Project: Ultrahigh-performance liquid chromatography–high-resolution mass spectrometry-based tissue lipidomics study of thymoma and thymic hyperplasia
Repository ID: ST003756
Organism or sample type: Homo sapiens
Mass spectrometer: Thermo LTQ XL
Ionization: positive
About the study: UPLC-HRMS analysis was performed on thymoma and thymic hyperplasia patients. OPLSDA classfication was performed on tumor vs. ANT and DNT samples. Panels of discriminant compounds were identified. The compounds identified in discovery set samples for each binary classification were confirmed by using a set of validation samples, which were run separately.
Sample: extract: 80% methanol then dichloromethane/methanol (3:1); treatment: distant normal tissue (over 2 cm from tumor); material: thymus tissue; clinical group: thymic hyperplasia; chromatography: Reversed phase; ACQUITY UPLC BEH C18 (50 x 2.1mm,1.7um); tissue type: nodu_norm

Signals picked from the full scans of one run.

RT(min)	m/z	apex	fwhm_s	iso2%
7.71	717.588	3.2e4	14	8
7.71	766.570	2.9e3	12	-
7.71	784.557	2.4e3	22	-
7.73	172.152	2.6e3	44	-
7.75	763.528	5.2e3	27	-
7.75	738.502	2.6e3	10	-
7.77	538.517	3.9e3	14	-
7.83	762.525	1.2e4	19	-
7.83	682.537	7.1e3	11	-
7.85	746.566	2.2e4	14	8
7.85	710.569	1.5e4	11	9
7.86	812.540	1.2e4	25	-
7.86	692.556	3.5e3	14	-
7.86	176.106	2.1e3	7	-
7.88	838.556	3.4e3	25	-
7.90	774.598	4.0e4	14	9
7.90	796.581	5.5e3	14	-
7.90	370.294	2.2e3	40	-
7.92	880.587	1.2e4	15	-
7.92	196.763	4.9e3	10	-
7.94	115.122	5.3e4	9	-
7.94	568.545	2.8e3	5	-
7.96	614.174	5.5e3	12	-
7.98	564.532	4.5e3	16	-
7.98	143.081	3.2e3	17	-
8.00	638.212	6.6e3	11	31
8.00	139.049	4.2e3	60	-
8.00	316.963	3.4e3	18	-
8.00	794.573	2.5e3	7	-
8.02	196.761	5.5e3	24	-
8.02	568.540	4.1e3	11	-
8.03	800.612	6.3e3	18	-
8.03	610.202	2.8e3	8	-
8.03	610.159	2.5e3	9	-
8.05	634.537	2.8e3	18	-
8.05	614.186	2.2e3	15	-
8.07	111.091	5.0e4	10	-
8.07	118.122	4.2e3	13	-
8.07	571.575	2.6e3	8	-
8.07	767.538	2.5e3	20	-
8.07	160.133	2.3e3	30	-
8.09	768.588	3.6e4	15	10
8.11	115.122	5.5e4	10	-
8.11	756.551	2.1e4	12	-
8.11	584.522	5.6e3	18	-
8.11	718.571	3.2e3	20	-
8.11	758.218	2.3e3	84	-
8.13	794.603	3.3e4	14	12
8.13	742.571	2.2e4	15	8
8.13	766.535	5.1e3	23	-
8.13	502.290	3.6e3	14	-
8.15	141.113	1.5e4	92	-
8.17	794.582	2.6e3	37	-
8.19	324.216	3.1e4	67	-
8.19	782.566	1.1e4	15	-
8.19	196.763	5.4e3	14	-
8.19	608.605	2.3e3	16	-
8.21	111.091	4.6e4	11	-
8.21	660.637	1.6e4	61	9
8.21	522.594	1.0e4	54	-
8.22	833.597	4.7e3	34	-
8.22	518.454	3.1e3	35	-
8.24	115.122	5.4e4	66	-
8.26	594.579	2.8e4	11	7
8.26	600.517	5.0e3	16	-
8.26	810.521	3.9e3	19	-
8.26	173.201	3.2e3	10	-
8.28	522.522	1.1e4	11	-
8.28	141.138	8.3e3	70	-
8.30	724.524	1.7e4	14	8
8.30	875.529	3.0e3	26	-
8.30	352.247	2.3e3	62	-
8.30	798.597	2.1e3	24	-
8.32	143.154	1.4e4	68	-
8.32	567.579	4.2e3	11	-
8.38	834.598	2.3e4	15	12
8.38	810.598	1.9e4	15	-
8.38	604.578	7.7e3	11	-
8.38	788.519	2.1e3	7	-
8.40	268.299	6.4e3	11	-
8.40	311.330	2.8e3	13	-
8.40	709.533	2.7e3	7	-
8.40	198.639	2.3e3	14	-
8.41	768.551	4.0e3	16	-
8.41	198.651	3.9e3	21	-
8.41	751.542	3.7e3	18	-
8.43	196.761	5.4e3	10	-
8.45	807.613	4.4e3	15	-
8.45	734.523	4.2e3	13	-
8.45	607.378	4.2e3	14	-
8.45	752.533	3.0e3	13	-
8.45	198.656	2.2e3	12	-
8.47	764.571	1.5e4	13	14
8.47	750.539	8.9e3	17	-
8.47	196.764	6.4e3	15	-
8.47	607.362	4.3e3	13	-
8.47	775.551	3.7e3	16	-
8.47	618.212	2.9e3	21	-
8.47	307.054	2.9e3	83	-
8.47	177.130	2.7e3	13	-
